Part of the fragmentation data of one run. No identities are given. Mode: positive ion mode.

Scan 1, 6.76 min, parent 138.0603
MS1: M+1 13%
ProductMz | Height
96.0469 | 1.000
82.0684 | 0.042
80.0515 | 0.042
78.0361 | 0.056
69.0355 | 0.221
68.0500 | 0.170
67.0451 | 0.076
43.0186 | 0.070
42.0361 | 0.173
41.0407 | 0.237

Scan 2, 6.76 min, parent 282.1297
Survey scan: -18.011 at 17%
ProductMz | Height
130.0550 | 0.135
127.0451 | 0.135
120.0661 | 0.484
102.0579 | 0.622
85.0305 | 0.361
84.0446 | 0.183
81.0353 | 0.108
74.0619 | 1.000
69.0331 | 0.144
56.0504 | 0.108

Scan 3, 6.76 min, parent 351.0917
ProductMz | Height
170.0331 | 0.115
162.0314 | 0.115
138.0748 | 0.115
137.0693 | 0.978
136.0642 | 1.000
119.0320 | 0.322
102.0593 | 0.115
98.0322 | 0.115
97.0315 | 0.115
84.0446 | 0.192

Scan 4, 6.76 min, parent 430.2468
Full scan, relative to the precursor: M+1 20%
ProductMz | Height
430.2411 | 0.149
370.0551 | 0.046
333.1842 | 0.069
297.1688 | 0.165
279.1614 | 0.099
186.1296 | 0.768
169.1034 | 0.046
129.1048 | 1.000
116.0745 | 0.073
84.0807 | 0.110

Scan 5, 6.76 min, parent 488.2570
ProductMz | Height
488.2542 | 0.722
470.2689 | 0.129
297.1615 | 0.194
244.1714 | 1.000
227.1224 | 0.129
226.1767 | 0.129
186.1257 | 0.323
129.1064 | 0.705
84.0819 | 0.129
70.0669 | 0.194

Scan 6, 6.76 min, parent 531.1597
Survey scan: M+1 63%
ProductMz | Height
509.2216 | 0.190
504.0844 | 0.190
244.1648 | 0.190
243.0506 | 0.284
184.0798 | 1.000
98.8828 | 0.190
89.8677 | 0.095
85.9153 | 0.095
80.1144 | 0.095
70.0704 | 0.095

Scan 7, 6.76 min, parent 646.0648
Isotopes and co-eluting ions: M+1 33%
ProductMz | Height
646.0609 | 0.152
534.0345 | 0.050
442.9767 | 1.000
427.0057 | 0.352
312.9283 | 0.055

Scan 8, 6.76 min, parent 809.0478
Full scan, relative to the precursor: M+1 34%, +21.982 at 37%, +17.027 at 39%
ProductMz | Height
711.0634 | 0.045
501.0535 | 0.092
484.9897 | 0.249
442.9707 | 0.082
405.0190 | 1.000
325.0563 | 0.045
307.0394 | 0.178
292.9948 | 0.056
274.9718 | 0.063
97.0301 | 0.270

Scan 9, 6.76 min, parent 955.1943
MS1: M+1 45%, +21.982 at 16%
ProductMz | Height
348.0847 | 1.000

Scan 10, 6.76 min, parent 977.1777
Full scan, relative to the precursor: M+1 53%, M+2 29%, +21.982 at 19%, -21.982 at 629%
ProductMz | Height
977.1797 | 0.109
774.0583 | 0.136
752.0974 | 0.072
630.0968 | 0.395
551.1683 | 0.062
427.0115 | 0.174
348.0847 | 1.000

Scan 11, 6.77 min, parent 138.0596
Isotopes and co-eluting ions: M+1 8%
ProductMz | Height
96.0484 | 1.000
78.0350 | 0.043
69.0355 | 0.216
68.0524 | 0.131
67.0417 | 0.094
43.0195 | 0.079
42.0352 | 0.162
41.0407 | 0.232

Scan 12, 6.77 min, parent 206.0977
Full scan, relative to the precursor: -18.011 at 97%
ProductMz | Height
146.0712 | 0.158
140.0653 | 0.666
139.0592 | 0.153
138.0584 | 1.000
128.0611 | 0.168
126.0587 | 0.219
98.0503 | 0.166
97.0288 | 0.173
96.0470 | 0.816
84.0472 | 0.143

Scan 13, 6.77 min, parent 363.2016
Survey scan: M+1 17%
ProductMz | Height
363.1990 | 0.365
327.1758 | 0.147
234.1528 | 0.599
216.1414 | 0.191
199.1123 | 0.261
147.1176 | 0.509
130.0920 | 0.311
129.1049 | 0.653
84.0820 | 1.000
60.0448 | 0.493

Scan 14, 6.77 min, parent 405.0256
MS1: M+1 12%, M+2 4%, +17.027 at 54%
ProductMz | Height
97.0315 | 1.000

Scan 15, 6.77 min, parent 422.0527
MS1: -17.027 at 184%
ProductMz | Height
97.0315 | 1.000

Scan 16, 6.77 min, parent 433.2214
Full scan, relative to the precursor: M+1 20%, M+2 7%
ProductMz | Height
433.2259 | 0.706
398.1925 | 0.044
287.1500 | 0.058
269.1376 | 0.077
241.0938 | 0.044
227.0781 | 0.078
175.1231 | 0.199
158.0986 | 0.087
102.0551 | 0.058
97.0315 | 1.000

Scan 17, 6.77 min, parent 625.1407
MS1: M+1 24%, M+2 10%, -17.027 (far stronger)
ProductMz | Height
405.0278 | 0.118
204.0949 | 1.000
186.0818 | 0.207
168.0726 | 0.120
138.0600 | 0.105
97.0315 | 0.095

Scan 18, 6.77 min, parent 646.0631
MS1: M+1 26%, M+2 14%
ProductMz | Height
646.0686 | 0.149
442.9770 | 1.000
419.9927 | 0.045
405.0335 | 0.112
312.9311 | 0.049
204.0969 | 0.621
186.0856 | 0.100
168.0708 | 0.097
138.0567 | 0.066

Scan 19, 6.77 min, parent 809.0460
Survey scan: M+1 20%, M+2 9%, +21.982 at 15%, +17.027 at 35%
ProductMz | Height
809.0414 | 0.169
501.0540 | 0.052
484.9932 | 0.179
442.9800 | 0.062
405.0250 | 1.000
307.0421 | 0.097
292.9974 | 0.066
274.9837 | 0.061
97.0315 | 0.347

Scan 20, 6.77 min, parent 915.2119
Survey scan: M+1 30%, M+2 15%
ProductMz | Height
809.0414 | 0.063
712.1212 | 0.063
511.1870 | 0.051
405.0193 | 0.131
308.1020 | 1.000
227.0697 | 0.051
204.0949 | 0.063
179.0542 | 0.051

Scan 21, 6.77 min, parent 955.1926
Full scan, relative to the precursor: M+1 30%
ProductMz | Height
348.0850 | 1.000

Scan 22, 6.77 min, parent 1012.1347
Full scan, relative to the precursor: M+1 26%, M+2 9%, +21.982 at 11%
ProductMz | Height
809.0494 | 0.935
608.1171 | 0.266
405.0278 | 0.049
348.0876 | 0.157
204.0949 | 1.000
186.0818 | 0.049

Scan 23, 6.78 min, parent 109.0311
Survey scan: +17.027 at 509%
ProductMz | Height
81.0328 | 1.000
56.9261 | 0.857
55.0470 | 0.857
54.9074 | 0.857
53.0418 | 1.000
50.9743 | 0.857
47.9395 | 0.857
47.0060 | 0.857
42.0125 | 0.857
41.0380 | 0.857

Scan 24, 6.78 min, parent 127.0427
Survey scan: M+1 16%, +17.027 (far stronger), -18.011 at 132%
ProductMz | Height
109.0291 | 0.500
96.9665 | 0.250
85.0500 | 0.500
81.0366 | 1.000
68.0512 | 0.250
63.0267 | 0.250
53.9380 | 0.250
53.0387 | 0.750
41.9369 | 0.250
41.0371 | 0.214

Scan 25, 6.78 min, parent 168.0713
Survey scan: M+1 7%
ProductMz | Height
138.0600 | 0.130
96.0470 | 1.000
69.0344 | 0.076

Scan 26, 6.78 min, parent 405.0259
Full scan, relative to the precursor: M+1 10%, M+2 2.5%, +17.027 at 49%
ProductMz | Height
113.0377 | 0.050
97.0315 | 1.000
96.0456 | 0.062

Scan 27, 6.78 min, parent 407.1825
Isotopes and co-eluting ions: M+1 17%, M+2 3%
ProductMz | Height
204.0928 | 0.324
186.0799 | 0.252
168.0708 | 0.294
144.0687 | 0.194
138.0600 | 1.000
126.0571 | 0.461
97.0315 | 0.057
84.0472 | 0.083

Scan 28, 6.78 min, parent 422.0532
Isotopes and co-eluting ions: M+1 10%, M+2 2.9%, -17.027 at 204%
ProductMz | Height
97.0315 | 1.000

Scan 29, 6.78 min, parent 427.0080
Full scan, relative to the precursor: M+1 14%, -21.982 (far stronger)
ProductMz | Height
347.0318 | 0.110
249.0601 | 0.046
227.0718 | 0.083
200.9389 | 0.187
137.0677 | 0.075
136.0643 | 0.146
97.0315 | 1.000

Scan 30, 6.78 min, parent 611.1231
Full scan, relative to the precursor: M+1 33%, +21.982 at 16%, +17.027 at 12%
ProductMz | Height
207.0994 | 0.225
206.0954 | 0.413
205.0980 | 0.555
204.0949 | 1.000
187.0839 | 0.243
186.0856 | 0.266
169.0725 | 0.096
168.0689 | 0.203
139.0642 | 0.096
138.0567 | 0.183

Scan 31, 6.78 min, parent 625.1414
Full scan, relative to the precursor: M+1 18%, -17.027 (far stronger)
ProductMz | Height
405.0250 | 0.086
204.0949 | 1.000
186.0818 | 0.179
168.0708 | 0.080
138.0584 | 0.084
97.0315 | 0.056

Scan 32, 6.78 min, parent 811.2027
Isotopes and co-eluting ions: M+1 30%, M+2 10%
ProductMz | Height
407.1859 | 0.051
405.0222 | 0.076
204.0928 | 1.000
186.0799 | 0.126
168.0726 | 0.063
138.0584 | 0.083

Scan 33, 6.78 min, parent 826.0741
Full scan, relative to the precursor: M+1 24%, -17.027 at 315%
ProductMz | Height
809.0574 | 1.000
484.9901 | 0.220
405.0250 | 0.990
307.0421 | 0.045
204.0928 | 0.071
97.0302 | 0.163

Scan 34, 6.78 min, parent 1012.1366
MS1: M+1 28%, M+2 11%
ProductMz | Height
809.0494 | 0.811
608.1136 | 0.248
405.0250 | 0.063
204.0949 | 1.000
186.0818 | 0.066

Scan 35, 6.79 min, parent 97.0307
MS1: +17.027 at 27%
ProductMz | Height
97.0343 | 0.500
69.0484 | 0.500
58.0267 | 0.500
52.0293 | 0.428
51.9036 | 0.428
49.9987 | 0.500
48.0446 | 0.428
46.0226 | 0.428
42.0371 | 1.000
41.0407 | 0.428

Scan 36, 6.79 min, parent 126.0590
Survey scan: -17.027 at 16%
ProductMz | Height
98.0642 | 0.157
96.0470 | 1.000
84.0498 | 0.313
68.0489 | 0.157
56.0526 | 0.157
55.0564 | 0.157
53.0397 | 0.313
44.0124 | 0.157
43.0195 | 0.157
41.0416 | 0.078

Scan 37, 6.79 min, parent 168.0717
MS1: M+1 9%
ProductMz | Height
138.0584 | 0.180
96.0470 | 1.000
81.0353 | 0.047
68.0500 | 0.065
43.0186 | 0.069
41.0389 | 0.046

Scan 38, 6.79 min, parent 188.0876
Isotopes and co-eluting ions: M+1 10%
ProductMz | Height
140.0670 | 0.400
98.0615 | 0.400
96.0443 | 1.000
80.0516 | 0.400
70.0646 | 0.200
69.0262 | 0.200
57.0354 | 0.200
56.0505 | 0.200
53.0387 | 0.400
43.0168 | 0.200

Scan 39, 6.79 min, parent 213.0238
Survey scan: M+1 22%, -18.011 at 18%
ProductMz | Height
144.0687 | 0.407
138.0600 | 1.000
126.0619 | 0.281
98.0629 | 0.313
97.0288 | 0.197
96.0484 | 0.742
84.0459 | 0.309
80.0503 | 0.161
70.0693 | 0.193
69.0344 | 0.112

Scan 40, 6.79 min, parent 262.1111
ProductMz | Height
184.9753 | 0.600
130.0519 | 0.800
124.0361 | 0.400
88.0413 | 0.400
87.0419 | 0.400
86.1005 | 0.400
84.0498 | 1.000
76.0429 | 0.400
74.0269 | 0.400
60.0819 | 0.400

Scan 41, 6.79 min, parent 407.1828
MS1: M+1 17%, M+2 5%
ProductMz | Height
204.0928 | 0.425
186.0818 | 0.389
168.0726 | 0.351
144.0704 | 0.337
138.0584 | 1.000
127.0452 | 0.040
126.0587 | 0.880
98.0629 | 0.061
96.0470 | 0.050
84.0472 | 0.198

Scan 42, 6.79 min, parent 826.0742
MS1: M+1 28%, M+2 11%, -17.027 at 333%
ProductMz | Height
809.0414 | 0.967
484.9994 | 0.272
405.0278 | 1.000
307.0495 | 0.061
292.9974 | 0.058
204.0928 | 0.068
144.0687 | 0.046
138.0617 | 0.084
126.0571 | 0.113
97.0315 | 0.183

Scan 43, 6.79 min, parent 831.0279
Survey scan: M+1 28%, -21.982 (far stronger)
ProductMz | Height
809.0454 | 0.138
485.0056 | 0.049
427.0118 | 1.000
405.0278 | 0.112

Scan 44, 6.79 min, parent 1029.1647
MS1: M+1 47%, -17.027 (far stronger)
ProductMz | Height
1012.1322 | 0.174
809.0454 | 1.000
608.1101 | 0.343
427.0147 | 0.086
204.0928 | 0.537

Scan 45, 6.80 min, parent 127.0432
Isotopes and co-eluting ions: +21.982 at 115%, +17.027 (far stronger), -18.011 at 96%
ProductMz | Height
85.0539 | 0.333
81.0379 | 1.000
67.0394 | 0.333
57.0460 | 0.333
55.0179 | 0.333
53.0428 | 0.667
48.9371 | 0.286
44.0516 | 0.286
43.0214 | 0.333
41.0398 | 0.333

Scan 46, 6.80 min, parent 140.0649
ProductMz | Height
112.0656 | 0.140
98.9779 | 1.000
98.0531 | 0.140
97.0412 | 0.140
96.0443 | 0.140
81.0328 | 0.140
71.9534 | 0.447
54.9866 | 0.350
42.0352 | 0.070
41.0281 | 0.070

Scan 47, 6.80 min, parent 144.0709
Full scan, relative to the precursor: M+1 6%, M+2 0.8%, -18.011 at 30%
ProductMz | Height
144.0738 | 0.409
83.0517 | 0.283
81.0379 | 0.283
72.0452 | 0.537
71.0515 | 0.498
70.0669 | 0.407
69.0344 | 1.000
55.0179 | 0.663
53.0407 | 0.283
41.0407 | 0.283

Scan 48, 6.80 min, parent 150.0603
ProductMz | Height
150.0590 | 1.000
108.9073 | 1.000
94.0671 | 0.667
70.0269 | 0.333
68.0547 | 0.333
66.0420 | 0.667
65.0419 | 0.333
61.0114 | 0.667
56.0494 | 1.000
55.0199 | 0.333

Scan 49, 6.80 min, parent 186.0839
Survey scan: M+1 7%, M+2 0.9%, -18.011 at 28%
ProductMz | Height
144.0721 | 0.269
138.0600 | 0.629
126.0587 | 0.317
98.0629 | 0.495
97.0302 | 0.274
96.0470 | 1.000
84.0459 | 0.368
80.0516 | 0.263
70.0669 | 0.260
69.0344 | 0.279

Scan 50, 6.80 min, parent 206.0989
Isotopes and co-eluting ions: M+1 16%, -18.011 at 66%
ProductMz | Height
146.0729 | 0.264
144.0721 | 0.337
140.0620 | 0.631
138.0600 | 0.812
126.0603 | 0.384
98.0629 | 0.456
97.0302 | 0.472
96.0470 | 1.000
84.0472 | 0.438
70.0646 | 0.325

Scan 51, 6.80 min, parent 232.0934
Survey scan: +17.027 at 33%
ProductMz | Height
232.0972 | 0.500
140.0637 | 1.000
139.0178 | 0.500
138.0633 | 0.500
136.0708 | 0.500
99.0604 | 0.500
97.0302 | 0.500
85.0306 | 0.750
70.0669 | 0.250
41.0416 | 0.500

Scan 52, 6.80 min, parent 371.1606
ProductMz | Height
144.0653 | 0.412
138.0617 | 0.412
134.0277 | 0.412
129.0586 | 1.000
120.0231 | 0.274
119.0122 | 0.274
111.0443 | 0.274
101.0651 | 0.274
96.0456 | 0.274
71.0858 | 0.274

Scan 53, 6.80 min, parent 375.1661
ProductMz | Height
155.0896 | 0.400
136.0659 | 0.600
129.0570 | 0.200
128.0436 | 0.200
127.0912 | 0.200
110.0381 | 0.400
104.0438 | 0.200
90.0104 | 0.200
88.0479 | 0.200
70.0657 | 1.000

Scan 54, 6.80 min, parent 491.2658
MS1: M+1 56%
ProductMz | Height
491.2621 | 1.000
473.2454 | 0.266
437.2014 | 0.177
362.2194 | 0.266
288.1343 | 0.177
270.1137 | 0.177
261.1740 | 0.266
243.1669 | 0.177
187.0819 | 0.177
147.1142 | 0.177

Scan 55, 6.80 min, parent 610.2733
ProductMz | Height
206.0954 | 0.330
205.0959 | 0.213
204.0928 | 1.000
188.0867 | 0.155
187.0858 | 0.132
186.0837 | 0.375
168.0707 | 0.128
144.0687 | 0.080
138.0584 | 0.122
126.0587 | 0.088

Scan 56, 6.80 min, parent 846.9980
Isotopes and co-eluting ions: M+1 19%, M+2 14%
ProductMz | Height
846.9960 | 1.000
716.9485 | 0.157
442.9799 | 0.462
206.1015 | 0.316
204.0888 | 0.492
187.0858 | 0.157
186.0799 | 0.357
168.0671 | 0.157
138.0584 | 0.157
126.0587 | 0.157

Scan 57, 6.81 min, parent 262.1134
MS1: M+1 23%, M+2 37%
ProductMz | Height
184.9751 | 1.000
147.0816 | 0.297
142.0397 | 0.297
130.0549 | 0.495
98.0251 | 0.198
88.0398 | 0.198
86.0977 | 0.297
84.0484 | 0.660
76.0427 | 0.198
60.0818 | 0.198

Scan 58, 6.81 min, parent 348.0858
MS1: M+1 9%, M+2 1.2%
ProductMz | Height
136.0673 | 1.000
97.0314 | 0.042

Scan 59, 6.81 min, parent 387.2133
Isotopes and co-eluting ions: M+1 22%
ProductMz | Height
136.0657 | 1.000

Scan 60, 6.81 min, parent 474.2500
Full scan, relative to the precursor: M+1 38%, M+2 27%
ProductMz | Height
403.2191 | 1.000
244.1866 | 1.000
183.0800 | 0.500
174.1015 | 0.500
144.0584 | 0.500
122.9568 | 0.500
112.9763 | 0.500
92.9228 | 0.500
66.0134 | 0.500
63.0210 | 0.500

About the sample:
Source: Homo sapiens
MS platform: ABI Sciex 6600 TripleTOF
Material: breast cancer cells
Strain: MCF-7
Genotype: wild type
Sample: chromatography: Reversed phase; ACQUITY UPLC BEH Amide (100 x 2.1mm,1.7um)
Dataset: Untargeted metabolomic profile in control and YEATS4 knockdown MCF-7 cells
